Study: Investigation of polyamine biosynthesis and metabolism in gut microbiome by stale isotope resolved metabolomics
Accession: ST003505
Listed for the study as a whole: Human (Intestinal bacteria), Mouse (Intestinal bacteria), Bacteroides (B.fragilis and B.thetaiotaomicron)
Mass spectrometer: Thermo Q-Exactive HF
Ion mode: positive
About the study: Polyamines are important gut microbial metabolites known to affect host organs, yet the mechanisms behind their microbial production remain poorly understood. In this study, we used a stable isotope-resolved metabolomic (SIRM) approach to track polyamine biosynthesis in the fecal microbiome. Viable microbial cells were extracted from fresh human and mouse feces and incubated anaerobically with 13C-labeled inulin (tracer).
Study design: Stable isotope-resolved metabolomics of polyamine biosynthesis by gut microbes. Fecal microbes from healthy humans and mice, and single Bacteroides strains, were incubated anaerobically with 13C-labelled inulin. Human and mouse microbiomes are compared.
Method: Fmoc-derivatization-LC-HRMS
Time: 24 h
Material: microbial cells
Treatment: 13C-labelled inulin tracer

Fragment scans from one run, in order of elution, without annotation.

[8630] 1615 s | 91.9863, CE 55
52.4481:84; 76.4867:95; 87.0434:100

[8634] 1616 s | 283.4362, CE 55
51.1626:77; 51.4225:69; 63.6805:72; 89.8025:82; 98.2362:100; 116.7795:87; 136.5460:89; 186.2512:87; 194.7633:91

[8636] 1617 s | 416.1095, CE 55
69.9286:100; 96.9348:88; 98.0223:97; 199.9674:91

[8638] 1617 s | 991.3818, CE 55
223.9679:75; 230.0240:72; 503.8746:88; 682.1646:82; 792.4574:100

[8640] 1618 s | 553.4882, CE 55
88.9297:78; 103.8711:78; 215.8000:88; 257.0037:79; 372.4408:100; 447.7087:95; 490.9120:91; 524.8312:88

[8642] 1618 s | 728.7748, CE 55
126.0333:63; 154.9414:71; 156.0456:75; 526.9888:100; 726.9078:78

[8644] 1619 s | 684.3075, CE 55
50.5831:59; 51.1950:58; 58.7015:68; 69.5475:71; 135.8990:100; 253.4737:96; 439.5706:76

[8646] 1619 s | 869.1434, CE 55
91.9893:84; 339.1514:76; 352.3782:86; 370.4558:100; 547.3966:88

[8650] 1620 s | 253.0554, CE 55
51.6846:85; 64.8586:75; 70.4922:68; 72.0200:70; 72.6928:92; 85.0447:78; 96.8040:77; 131.2595:85; 228.4801:100

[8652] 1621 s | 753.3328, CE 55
55.9283:73; 135.1507:83; 201.9990:86; 422.9177:100

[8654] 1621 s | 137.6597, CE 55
51.2341:77; 51.7874:77; 53.6933:80; 55.1679:83; 59.7577:80; 68.1876:89; 78.3550:96; 127.8618:100

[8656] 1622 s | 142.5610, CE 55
50.4983:68; 51.1348:71; 71.3705:76; 80.0942:76; 104.5419:97; 114.0040:100

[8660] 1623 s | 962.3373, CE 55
86.0565:79; 92.8603:81; 153.9572:90; 422.7038:100; 471.9969:80

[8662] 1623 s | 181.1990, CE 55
59.8015:80; 83.8309:82; 108.8889:100; 161.0798:86

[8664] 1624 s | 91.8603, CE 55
54.9226:100; 59.4577:71; 65.9285:80; 66.8283:79; 70.7522:79; 78.0867:94; 86.6710:87

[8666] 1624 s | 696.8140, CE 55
166.2136:78; 167.0453:88; 473.3444:100; 499.1814:86

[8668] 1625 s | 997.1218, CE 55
119.9936:82; 123.8465:81; 134.9616:74; 168.1525:83; 352.2622:100; 425.5212:85; 594.5394:87; 785.3864:89

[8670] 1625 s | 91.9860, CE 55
52.9767:73; 53.1751:100; 62.5751:96; 68.1005:86

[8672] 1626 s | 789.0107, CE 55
60.2037:81; 102.0158:78; 124.2692:91; 130.1467:81; 145.7056:83; 167.3738:93; 172.6636:90; 233.6794:100; 535.7988:99

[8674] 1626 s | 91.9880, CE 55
57.3635:80; 62.7485:84; 71.3043:80; 72.4220:100; 85.1850:90; 86.6306:98

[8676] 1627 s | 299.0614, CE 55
56.7310:80; 59.9387:81; 71.8747:80; 86.2448:86; 90.0055:100; 97.7480:84; 115.2257:74; 131.9811:79; 136.3290:91

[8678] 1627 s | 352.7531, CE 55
65.0180:75; 78.2215:83; 128.5443:91; 132.5339:86; 242.6767:90; 319.4545:100

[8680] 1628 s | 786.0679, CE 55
100.0976:85; 108.3254:89; 114.6635:83; 131.3205:84; 163.2483:100; 190.6726:79; 212.6907:84; 253.1634:83; 303.6482:92; 395.9147:96

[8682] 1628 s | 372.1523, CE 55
50.6332:75; 76.2327:81; 99.5821:92; 105.1461:83; 107.6559:97; 116.6489:88; 132.4252:88; 142.0657:100; 336.7693:97

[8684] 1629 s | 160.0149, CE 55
52.3470:87; 52.9333:94; 54.5211:84; 57.4407:97; 59.4040:95; 83.5628:98; 151.0233:100

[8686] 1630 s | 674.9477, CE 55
51.0628:57; 161.0872:79; 633.5118:92; 650.5510:100

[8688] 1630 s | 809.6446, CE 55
72.9707:92; 91.9863:89; 289.8536:92; 484.6880:100

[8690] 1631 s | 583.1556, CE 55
55.0075:81; 258.2247:90; 384.1687:100; 415.9191:87

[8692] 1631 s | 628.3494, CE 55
72.9963:95; 120.0729:90; 147.9518:94; 420.6585:100; 469.3412:95

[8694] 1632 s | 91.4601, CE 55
53.8365:80; 66.6795:89; 74.0963:100

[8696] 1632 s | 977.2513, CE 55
84.9202:78; 153.0296:99; 205.8521:85; 347.3003:84; 540.5516:100

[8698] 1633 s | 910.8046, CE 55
68.9327:69; 85.9856:74; 98.9350:95; 125.0173:86; 146.0243:100; 163.0541:76; 230.8104:80; 270.0601:86; 550.9370:84; 735.2545:78

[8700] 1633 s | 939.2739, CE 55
77.0393:71; 99.8445:73; 168.3248:70; 649.3017:100; 925.6118:85

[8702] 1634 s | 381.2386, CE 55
52.8040:65; 82.6366:65; 127.6693:85; 129.4767:95; 146.8669:78; 323.0411:100; 364.5197:84

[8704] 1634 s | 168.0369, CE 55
51.1232:79; 80.8608:100; 91.9227:94

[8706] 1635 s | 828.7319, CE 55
88.9864:91; 151.8594:98; 379.9937:100; 407.3198:93; 439.4487:99

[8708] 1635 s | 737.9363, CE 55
55.8929:62; 126.0104:78; 222.8660:81; 247.7910:100; 250.9354:80; 383.8760:87; 482.0392:96; 488.4821:83; 498.0750:83; 694.9625:90

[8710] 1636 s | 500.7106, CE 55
54.6812:71; 76.0399:93; 97.6540:95; 129.6367:100; 199.5718:99; 399.5699:92

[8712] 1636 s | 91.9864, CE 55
50.0724:70; 65.9844:77; 66.2799:100; 68.3070:76

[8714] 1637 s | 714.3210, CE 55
72.9703:78; 135.1222:85; 184.7925:98; 610.4581:100

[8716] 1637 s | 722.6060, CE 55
112.8497:93; 411.9030:94; 447.2414:87; 514.2737:89; 600.9351:100; 674.8213:96

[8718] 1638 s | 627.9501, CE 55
83.8685:87; 262.2772:98; 289.1889:90; 382.4144:95; 553.8839:100

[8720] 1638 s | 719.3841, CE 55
122.8515:80; 334.1364:99; 452.3953:97; 605.0432:92; 644.2028:100

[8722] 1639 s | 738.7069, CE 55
52.0680:68; 53.0040:73; 54.0397:76; 88.9163:86; 116.0978:83; 188.8752:94; 273.2847:91; 588.6028:100

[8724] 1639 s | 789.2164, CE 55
74.0680:67; 149.8887:75; 191.9883:79; 362.0049:85; 642.6735:100; 677.9426:84

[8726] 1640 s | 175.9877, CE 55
164.0961:100; 173.0495:85

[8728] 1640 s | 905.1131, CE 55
77.6996:100; 94.0091:93; 107.1754:90; 232.4084:91; 297.7168:92

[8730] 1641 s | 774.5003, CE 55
91.9861:86; 177.8947:95; 188.1385:81; 273.7704:91; 447.0606:99; 566.9023:100

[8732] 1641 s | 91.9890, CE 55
50.4706:65; 70.6659:100; 73.9146:81; 82.4794:79

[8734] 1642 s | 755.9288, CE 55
73.1406:69; 73.1526:63; 111.9265:77; 159.2331:84; 250.7157:79; 624.3480:100

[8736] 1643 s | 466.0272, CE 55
52.7687:64; 61.0185:63; 66.3228:65; 67.7770:58; 77.7149:69; 83.4976:61; 95.2576:100; 147.5826:80; 158.2661:68; 162.8564:71

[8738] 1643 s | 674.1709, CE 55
50.0055:63; 319.7306:100; 383.1116:94; 483.7786:99

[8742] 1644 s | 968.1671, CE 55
91.9879:71; 119.0700:75; 241.2496:79; 245.8935:78; 402.7426:100; 618.9294:79; 724.2910:81

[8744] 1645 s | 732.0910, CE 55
62.0951:73; 151.8687:82; 155.0842:66; 166.0549:71; 167.1582:81; 257.1147:90; 294.0353:76; 473.6549:100

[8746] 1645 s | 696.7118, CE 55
78.0418:80; 181.0928:83; 377.3276:100; 631.5811:86

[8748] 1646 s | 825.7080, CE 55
57.6004:70; 70.6737:90; 118.0127:100; 168.3389:81; 178.6581:83; 184.3869:87; 191.2807:77; 224.5193:82; 254.8033:85; 726.4059:90

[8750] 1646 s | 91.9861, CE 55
54.9669:82; 58.5724:83; 60.7131:100

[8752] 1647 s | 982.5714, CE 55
228.7841:81; 231.9748:80; 428.8527:89; 942.4716:100

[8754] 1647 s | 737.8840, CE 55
87.1052:86; 244.9264:90; 517.5860:88; 600.4990:100

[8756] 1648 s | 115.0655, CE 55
54.5142:85; 57.0038:85; 92.7090:96; 103.2567:100

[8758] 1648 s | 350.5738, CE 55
71.9789:75; 92.0977:95; 203.0790:79; 302.2302:100

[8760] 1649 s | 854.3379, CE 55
116.9059:86; 130.0140:73; 155.1681:73; 156.9072:75; 183.9972:87; 223.8527:85; 344.0191:92; 460.5095:100; 622.9604:80; 729.6135:85

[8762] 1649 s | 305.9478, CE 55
50.5579:75; 59.0305:79; 61.1418:77; 99.7878:100; 143.5803:89; 180.6495:84

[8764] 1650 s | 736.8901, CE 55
63.5985:77; 70.3142:71; 85.4645:75; 85.9689:100; 144.6919:85; 165.9256:93; 235.2810:79

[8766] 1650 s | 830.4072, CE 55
85.0068:85; 88.9879:77; 217.1366:100; 494.1194:93; 649.1433:94

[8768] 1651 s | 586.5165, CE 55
52.8394:78; 57.2386:80; 63.5657:91; 68.3329:93; 76.3530:79; 85.5920:78; 103.0370:84; 227.9634:96; 273.9166:98; 301.6391:100

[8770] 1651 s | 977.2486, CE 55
128.6016:62; 390.0002:87; 426.8539:76; 933.1937:100

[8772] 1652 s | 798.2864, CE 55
250.0131:85; 335.0670:91; 635.7130:100; 670.1152:99

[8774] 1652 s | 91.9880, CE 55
51.4261:93; 52.4118:79; 52.6229:76; 55.3937:100; 63.5187:96; 83.5940:98

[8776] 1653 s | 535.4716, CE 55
133.9752:92; 148.0723:94; 166.9701:94; 215.8198:92; 300.7583:100; 303.9554:94

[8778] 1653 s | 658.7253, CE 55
60.2000:70; 86.5568:87; 111.5036:78; 136.3612:92; 140.1261:78; 143.4368:77; 160.2547:76; 177.6858:83; 454.6939:100

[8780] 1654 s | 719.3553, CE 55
64.1510:81; 116.4770:76; 127.5564:83; 164.6149:96; 195.4019:82; 199.4346:74; 260.0588:92; 281.8663:100; 529.1833:84

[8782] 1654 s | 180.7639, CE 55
68.1853:100; 81.6183:88

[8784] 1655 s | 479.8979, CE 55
61.0448:91; 63.7549:91; 66.6324:96; 84.6182:92; 93.2502:84; 118.5483:100; 133.0386:92; 145.2793:100; 189.2499:91; 200.4100:94

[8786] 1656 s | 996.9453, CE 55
191.9015:86; 316.7039:100; 348.7726:65; 403.0944:74; 682.6788:79; 866.5086:87

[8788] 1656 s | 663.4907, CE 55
51.9366:70; 57.9670:88; 111.9579:100; 238.1511:93

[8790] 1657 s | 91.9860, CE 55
62.1405:90; 70.7234:100; 81.9447:96

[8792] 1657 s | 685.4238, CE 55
139.0191:100; 191.9579:81; 345.6969:82; 461.8539:96; 464.0547:83; 546.4108:91

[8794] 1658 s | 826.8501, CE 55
65.0686:89; 147.0224:87; 250.8292:97; 609.2308:100

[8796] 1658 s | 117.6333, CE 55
62.9225:94; 73.1920:100

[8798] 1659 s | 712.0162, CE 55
59.8924:83; 63.3604:92; 78.2081:84; 81.7964:95; 87.4956:100; 128.6691:92; 248.3765:93; 260.6461:93

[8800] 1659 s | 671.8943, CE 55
91.1650:88; 377.6535:93; 393.8682:83; 449.7183:100

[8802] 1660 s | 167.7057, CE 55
57.9846:96; 90.3970:94; 102.9111:100; 115.9032:98; 147.5447:94

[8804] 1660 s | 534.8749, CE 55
53.6871:66; 91.1360:74; 101.4836:78; 166.0329:78; 178.6933:88; 218.9419:78; 446.1786:100

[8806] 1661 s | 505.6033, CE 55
62.9556:75; 71.6930:91; 75.5500:76; 124.7232:91; 141.4184:93; 208.0114:100; 212.1746:99; 223.3804:94

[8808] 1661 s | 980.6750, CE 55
92.8772:80; 338.1742:90; 363.4264:78; 374.2219:82; 380.7839:100; 594.8544:90

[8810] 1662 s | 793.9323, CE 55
259.0998:72; 538.7885:86; 575.8037:82; 603.9974:91; 604.1146:100

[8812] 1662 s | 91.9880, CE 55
50.3640:81; 52.1453:74; 66.7983:95; 68.2115:100

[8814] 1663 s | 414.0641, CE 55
54.9373:81; 55.2330:98; 61.9802:84; 68.8662:96; 74.0196:91; 95.8314:81; 347.6492:100

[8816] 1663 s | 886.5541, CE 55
110.8837:81; 152.9954:100; 163.2106:93; 220.8285:85; 222.0924:98

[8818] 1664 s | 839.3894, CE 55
131.9233:76; 188.8307:75; 428.3141:79; 574.0093:100

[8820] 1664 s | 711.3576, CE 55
50.0592:68; 60.0253:71; 67.9245:73; 72.8924:81; 79.0693:78; 224.2167:81; 508.1058:100

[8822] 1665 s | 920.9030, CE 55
118.9996:92; 161.9097:89; 173.0414:89; 538.8277:94; 617.6010:100; 682.8120:97; 713.1753:98

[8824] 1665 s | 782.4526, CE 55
59.8405:72; 110.7591:83; 148.4447:83; 252.6520:81; 718.0815:100

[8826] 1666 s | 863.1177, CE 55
180.9938:81; 244.7744:82; 296.2092:90; 316.7161:90; 421.7147:93; 526.8819:92; 703.6174:100; 708.3463:86

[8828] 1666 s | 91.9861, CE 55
52.9836:81; 54.8989:69; 58.9897:84; 62.0520:82; 65.8884:76; 68.1009:90; 70.9190:81; 83.0070:100; 86.8643:78; 91.9861:82

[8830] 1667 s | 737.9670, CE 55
56.9351:69; 100.0461:73; 133.0850:69; 141.9562:82; 158.9733:69; 257.1921:73; 392.3216:80; 686.0168:79; 735.7198:100

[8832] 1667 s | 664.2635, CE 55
60.0501:79; 134.8785:81; 354.0052:100; 436.0350:93; 556.3082:96

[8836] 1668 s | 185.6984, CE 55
54.6758:83; 63.8774:86; 65.9883:95; 67.5370:81; 84.8615:100; 85.6409:85

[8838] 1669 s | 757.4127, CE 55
67.9117:76; 155.0903:85; 166.0932:79; 279.8422:73; 285.7692:94; 325.3102:85; 393.9018:89; 495.7985:86; 620.8484:100
